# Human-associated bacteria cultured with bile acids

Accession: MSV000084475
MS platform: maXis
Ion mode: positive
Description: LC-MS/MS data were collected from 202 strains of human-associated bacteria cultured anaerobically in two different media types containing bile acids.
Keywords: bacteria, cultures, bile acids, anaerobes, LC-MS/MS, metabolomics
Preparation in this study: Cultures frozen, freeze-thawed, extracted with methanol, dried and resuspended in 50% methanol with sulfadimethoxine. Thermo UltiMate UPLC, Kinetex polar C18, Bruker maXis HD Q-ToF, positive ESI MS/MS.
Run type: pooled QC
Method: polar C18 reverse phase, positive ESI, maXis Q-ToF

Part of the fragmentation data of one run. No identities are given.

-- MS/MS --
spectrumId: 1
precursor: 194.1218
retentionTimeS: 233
82.063;6
84.961;8
98.974;6
104.959;7
105.043;5
107.048;38
112.992;7
122.082;5
135.044;100
172.897;5
173.132;7
174.843;6
181.033;6
194.124;12

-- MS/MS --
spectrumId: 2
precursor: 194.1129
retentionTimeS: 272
84.960;6
95.083;5
105.066;6
107.049;51
108.998;11
116.994;9
125.963;8
130.941;7
135.045;100
136.047;19
137.051;6
148.901;5
154.074;5
159.973;5

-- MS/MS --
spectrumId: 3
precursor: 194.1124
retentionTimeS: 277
77.040;5
81.963;9
84.959;6
107.049;57
118.042;4
124.112;7
132.983;6
135.044;100
143.994;6

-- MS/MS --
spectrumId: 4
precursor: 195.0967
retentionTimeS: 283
84.962;10
102.913;8
107.048;27
108.053;7
130.999;10
132.934;11
135.044;100
136.048;13
137.118;9
154.943;12
157.010;10
158.968;6
159.969;8
166.998;9

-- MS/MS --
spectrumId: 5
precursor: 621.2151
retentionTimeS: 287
322.106;89
323.110;10
331.954;8
351.957;8
373.961;6
393.970;16
413.979;12
415.972;9
455.986;16
475.993;13
477.987;35
540.006;100
541.014;9
558.016;36

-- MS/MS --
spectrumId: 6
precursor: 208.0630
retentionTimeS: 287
84.960;100
86.095;33
86.956;22
115.006;26
124.954;25
138.125;24
150.103;22
152.967;30
162.922;22
179.050;37
183.146;25
184.110;52
193.062;25
208.062;26

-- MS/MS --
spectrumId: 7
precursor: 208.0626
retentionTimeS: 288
84.959;64
107.051;35
120.078;37
126.996;42
136.017;56
143.038;35
146.978;37
150.055;44
151.041;73
170.074;46
176.939;35
178.995;42
179.051;33
184.114;100

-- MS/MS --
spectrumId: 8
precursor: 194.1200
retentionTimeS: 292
79.056;6
88.016;7
97.988;5
98.062;8
107.049;69
115.022;5
123.961;4
125.034;5
132.927;5
133.063;5
135.044;100
136.047;15
164.126;5
194.117;15

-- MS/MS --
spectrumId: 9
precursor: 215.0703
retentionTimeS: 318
76.075;29
84.998;52
103.005;71
126.037;41
158.931;34
170.074;29
184.111;81
186.056;34
187.127;43
199.055;32
204.062;65
212.107;100
213.067;29
215.073;33

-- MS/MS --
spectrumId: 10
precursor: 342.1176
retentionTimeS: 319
232.043;5
268.098;100
269.101;20
286.111;10
305.087;5
314.085;26
315.095;9
319.099;17
328.101;38
329.104;5
333.119;12
339.129;6
340.134;11
342.118;42

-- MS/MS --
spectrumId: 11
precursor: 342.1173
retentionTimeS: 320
212.105;10
268.096;100
269.100;10
270.103;5
298.080;6
305.080;10
314.088;21
315.090;5
319.097;5
328.104;50
333.112;24
334.094;5
340.132;6
342.116;39

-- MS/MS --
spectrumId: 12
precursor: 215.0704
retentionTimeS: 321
84.996;52
86.957;11
103.007;57
113.958;16
121.015;18
172.035;19
182.091;12
184.113;100
190.047;31
200.034;15
201.056;12
204.059;22
205.064;11
212.108;43

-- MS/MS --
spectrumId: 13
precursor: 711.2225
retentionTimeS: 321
336.121;13
337.124;6
398.092;73
399.095;15
416.102;100
417.105;19
418.106;6

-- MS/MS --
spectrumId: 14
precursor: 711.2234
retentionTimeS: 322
336.120;15
398.092;78
399.094;18
416.102;100
417.106;20
418.107;4

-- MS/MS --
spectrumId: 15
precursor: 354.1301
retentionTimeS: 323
212.108;6
268.098;100
269.100;18
280.065;10
294.103;6
298.076;12
305.083;6
314.087;29
316.086;19
319.097;9
328.102;30
333.113;9
334.097;20
342.117;17

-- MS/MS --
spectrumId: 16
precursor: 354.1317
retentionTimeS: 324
268.097;100
269.101;17
276.090;7
280.065;9
294.101;6
298.076;11
305.080;9
314.088;24
316.086;17
319.096;10
328.102;31
333.113;11
334.095;18
342.117;24

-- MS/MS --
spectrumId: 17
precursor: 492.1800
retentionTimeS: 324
268.097;13
314.086;13
319.097;8
328.103;32
333.113;32
342.118;100
343.120;11
489.677;7
490.182;4

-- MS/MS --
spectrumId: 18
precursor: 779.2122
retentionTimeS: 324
336.121;100
337.124;22
338.137;5
372.091;4
390.102;13
408.118;5
484.077;4

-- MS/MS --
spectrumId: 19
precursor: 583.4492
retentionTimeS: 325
115.040;8
158.966;5
270.316;100
270.892;7
271.319;24
284.989;6
315.012;5
336.119;25
390.107;8
416.100;5
432.113;5
437.011;5
451.009;5
462.018;5

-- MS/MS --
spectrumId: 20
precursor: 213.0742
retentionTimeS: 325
84.957;92
97.990;27
115.983;28
151.944;39
155.075;31
158.926;43
167.159;28
183.104;49
184.114;100
184.168;45
185.115;87
190.050;28
196.113;38
211.111;33

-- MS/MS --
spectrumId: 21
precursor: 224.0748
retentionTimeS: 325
82.979;24
101.948;25
113.964;66
116.972;31
126.927;27
128.061;25
131.893;36
135.048;30
152.951;24
184.111;38
190.052;29
190.073;28
212.105;100
213.116;44

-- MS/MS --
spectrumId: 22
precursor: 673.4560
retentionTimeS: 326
117.998;8
158.964;8
164.920;6
200.957;9
268.097;13
336.123;100
337.127;22
358.873;7
398.101;6
401.060;7
409.956;6
543.005;6
565.844;7
602.823;10

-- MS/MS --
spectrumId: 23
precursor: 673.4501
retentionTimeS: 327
132.990;7
221.972;7
231.125;7
262.924;6
263.962;8
268.875;12
308.855;6
317.003;6
336.121;100
337.117;28
338.137;13
354.874;7
427.006;7
514.970;7

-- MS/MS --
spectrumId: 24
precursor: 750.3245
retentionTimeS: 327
199.107;5
203.121;4
278.892;4
336.120;100
337.121;14
406.902;5
437.192;17
438.188;4
480.837;4
520.728;4
536.820;4
646.844;4

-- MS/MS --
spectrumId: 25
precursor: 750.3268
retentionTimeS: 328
336.120;100
337.127;10
437.195;11
438.208;5

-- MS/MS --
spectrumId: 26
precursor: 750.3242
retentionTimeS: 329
336.120;100
337.126;18
437.195;33
438.197;7

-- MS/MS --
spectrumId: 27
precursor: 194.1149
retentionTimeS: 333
95.049;63
105.073;7
107.049;50
114.919;8
119.049;7
121.027;18
135.043;100
135.093;8
139.039;6
149.061;22
149.108;6
168.091;8
176.895;8
178.945;7

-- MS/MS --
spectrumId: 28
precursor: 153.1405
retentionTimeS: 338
102.970;10
103.981;5
115.011;10
122.953;6
124.086;10
137.061;11
153.139;100

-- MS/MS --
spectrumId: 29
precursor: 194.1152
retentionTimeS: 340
76.929;5
84.935;6
84.960;5
87.936;5
91.053;5
105.046;5
107.048;84
135.043;100
136.013;5
136.049;10
150.101;6
162.922;4
177.091;7
194.117;8

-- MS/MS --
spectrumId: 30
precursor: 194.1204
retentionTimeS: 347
78.036;7
79.059;9
83.061;9
99.987;9
107.048;36
108.051;16
135.044;100
136.047;8
138.050;12
148.093;9
170.965;7
194.118;17

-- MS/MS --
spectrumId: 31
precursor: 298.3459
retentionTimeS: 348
82.944;7
84.957;8
100.115;8
102.127;7
145.124;7
169.008;9
184.117;7
186.222;41
194.907;7
214.920;6
247.050;9
254.243;7
268.105;11
298.350;100

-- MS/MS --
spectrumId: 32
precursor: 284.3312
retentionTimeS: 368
112.035;9
183.098;7
190.938;7
206.886;5
211.045;6
224.816;9
261.939;5
284.334;100

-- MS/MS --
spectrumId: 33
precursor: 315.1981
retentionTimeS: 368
100.989;10
123.117;7
145.066;17
164.930;7
165.976;7
167.083;8
171.080;12
187.110;29
233.048;9
240.907;7
268.099;100
269.098;12
270.109;9
313.226;6

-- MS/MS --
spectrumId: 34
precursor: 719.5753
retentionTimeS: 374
184.073;100
184.892;5
226.951;11
242.942;8
253.139;5
310.928;12
380.957;5
414.900;8
452.959;5
477.199;7
500.830;6
575.489;6
676.709;5
680.974;6

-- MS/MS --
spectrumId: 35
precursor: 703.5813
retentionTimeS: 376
158.966;13
172.029;8
184.072;100
185.073;16
200.952;11
210.922;8
223.070;8
226.952;21
254.898;11
301.213;8
352.216;9
396.894;9
565.545;8
669.443;8

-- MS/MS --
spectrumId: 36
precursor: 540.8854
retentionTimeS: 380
154.072;7
174.950;6
200.954;35
252.270;7
253.272;7
264.269;100
265.271;10
277.146;7
282.283;19
283.262;6
284.284;8
336.927;8
337.136;6
359.882;7

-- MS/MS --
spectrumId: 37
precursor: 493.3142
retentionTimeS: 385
90.976;8
109.099;11
140.066;8
151.030;11
155.064;8
172.958;14
175.031;11
184.075;9
184.889;15
274.101;8
305.218;9
403.223;12
407.155;8
493.316;100

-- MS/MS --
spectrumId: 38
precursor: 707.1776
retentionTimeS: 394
86.096;6
90.974;5
125.000;6
158.965;6
184.074;100
184.886;4
186.076;5
707.173;25

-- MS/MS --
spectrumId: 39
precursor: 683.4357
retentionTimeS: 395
148.065;13
148.952;10
158.964;13
226.951;20
244.170;11
298.930;13
341.201;10
343.026;10
345.245;14
396.925;11
481.159;14
538.486;10
651.900;11
683.435;100

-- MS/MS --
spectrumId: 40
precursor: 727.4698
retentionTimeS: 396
146.983;4
184.074;100
185.079;9
264.275;5
542.494;12
666.487;9

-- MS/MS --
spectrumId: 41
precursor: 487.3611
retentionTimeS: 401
88.078;9
128.956;8
189.008;7
197.988;7
200.201;9
216.921;14
228.228;10
251.979;8
255.235;10
283.261;15
292.968;10
461.078;8
485.480;20
487.364;100

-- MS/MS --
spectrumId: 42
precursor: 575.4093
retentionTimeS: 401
90.976;11
151.077;9
165.082;8
208.925;10
242.852;11
282.890;9
301.090;8
343.218;8
392.409;10
505.243;10
517.385;19
531.026;8
573.400;14
575.414;100

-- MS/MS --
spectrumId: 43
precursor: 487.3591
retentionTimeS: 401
133.104;8
142.956;6
159.966;8
200.198;12
229.240;7
238.967;7
258.266;8
282.814;6
285.815;7
291.000;8
373.242;8
421.212;10
484.472;22
487.360;100

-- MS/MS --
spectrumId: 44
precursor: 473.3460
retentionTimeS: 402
133.979;7
184.894;6
193.104;6
200.953;41
207.008;10
213.057;7
226.954;12
268.963;6
273.109;8
280.883;8
347.213;6
389.160;7
415.309;7
473.343;100

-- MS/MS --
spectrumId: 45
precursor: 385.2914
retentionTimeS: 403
96.086;10
123.113;8
165.013;8
184.074;20
184.890;37
199.996;8
236.235;9
250.262;7
319.113;11
383.273;9
385.294;100

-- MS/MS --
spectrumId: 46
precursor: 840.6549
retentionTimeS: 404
86.094;8
146.981;9
184.073;100
200.949;6
226.951;24
362.928;13
654.609;16
656.592;22
657.601;19
778.610;9
780.588;24
781.593;9
838.671;7
840.664;26

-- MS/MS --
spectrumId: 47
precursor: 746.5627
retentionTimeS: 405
124.997;8
158.966;13
184.075;91
192.971;11
200.953;100
264.929;8
310.933;12
336.928;22
346.801;9
497.158;11
604.548;8
605.558;58
606.564;21
684.487;9

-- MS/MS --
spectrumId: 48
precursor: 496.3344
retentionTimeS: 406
90.977;56
119.083;11
158.963;93
165.052;10
184.080;10
226.954;100
256.154;16
282.793;14
344.793;10
360.155;12
429.224;12
479.324;10
493.309;17
496.328;36

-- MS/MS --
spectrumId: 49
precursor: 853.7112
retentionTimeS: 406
146.981;13
184.075;29
200.954;34
226.949;14
378.915;38
446.898;11
668.598;9
670.610;51
671.551;9
671.610;40
672.623;23
792.602;14
794.604;100
795.622;33

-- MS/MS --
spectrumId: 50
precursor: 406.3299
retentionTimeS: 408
86.099;13
134.998;20
163.148;8
184.071;22
190.090;13
194.982;9
222.998;12
246.101;9
248.160;10
307.193;12
335.185;10
351.182;10
403.243;14
406.328;100

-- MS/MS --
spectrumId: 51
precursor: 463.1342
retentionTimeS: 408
207.034;27
209.030;18
223.066;56
224.067;21
225.044;99
226.043;28
266.995;15
281.050;42
283.044;19
285.010;10
299.061;100
300.063;53
301.058;19
355.068;44

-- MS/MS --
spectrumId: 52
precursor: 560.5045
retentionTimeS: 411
90.962;6
90.973;6
158.958;6
184.001;7
215.074;8
265.143;11
265.268;6
269.182;6
281.305;12
284.816;8
383.330;9
415.997;7
457.279;6
560.506;100

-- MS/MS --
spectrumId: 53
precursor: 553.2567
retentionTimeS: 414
90.036;10
90.980;13
100.076;11
158.965;12
221.116;12
226.955;13
264.269;12
284.814;10
299.347;10
369.160;10
485.312;12
550.628;86
551.630;22
553.252;100

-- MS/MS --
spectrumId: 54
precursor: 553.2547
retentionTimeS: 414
123.043;5
158.964;6
216.927;8
224.064;5
250.111;6
264.267;22
265.121;6
352.825;5
419.191;6
503.300;6
550.634;85
551.336;6
551.627;39
553.257;100

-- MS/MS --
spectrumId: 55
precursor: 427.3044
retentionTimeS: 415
90.977;79
128.119;8
156.995;7
158.964;59
162.100;10
171.004;9
179.130;7
184.071;7
184.887;15
189.013;16
207.096;9
242.849;12
371.166;8
427.303;100

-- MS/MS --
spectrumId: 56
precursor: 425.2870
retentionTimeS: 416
123.945;34
124.085;34
167.109;62
171.006;38
184.899;33
278.110;39
311.972;25
357.139;26
358.150;37
363.201;29
385.258;25
405.303;25
423.321;32
425.292;100

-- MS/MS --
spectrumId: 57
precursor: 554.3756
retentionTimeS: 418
128.957;14
200.950;11
216.921;28
226.951;15
247.203;7
252.267;10
264.264;30
282.290;17
411.382;9
484.280;8
493.307;7
551.628;52
552.632;18
554.372;100

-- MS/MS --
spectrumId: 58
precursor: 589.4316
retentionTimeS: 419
90.974;4
184.886;13
216.932;5
248.980;5
250.883;4
252.877;14
253.881;5
333.175;4
383.007;4
425.262;4
554.373;5
583.391;5
586.345;5
589.425;100

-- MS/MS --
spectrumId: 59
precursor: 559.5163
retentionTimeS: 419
90.977;24
128.952;10
158.969;10
189.056;5
216.924;15
226.954;10
240.929;6
311.293;8
312.299;6
357.147;28
374.906;7
380.891;6
556.379;11
559.516;100

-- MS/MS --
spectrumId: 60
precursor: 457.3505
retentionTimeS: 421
124.044;5
128.955;5
184.891;21
252.882;11
257.020;5
308.930;10
309.189;5
340.139;5
341.223;6
454.438;5
455.225;6
455.275;16
455.345;6
457.350;100
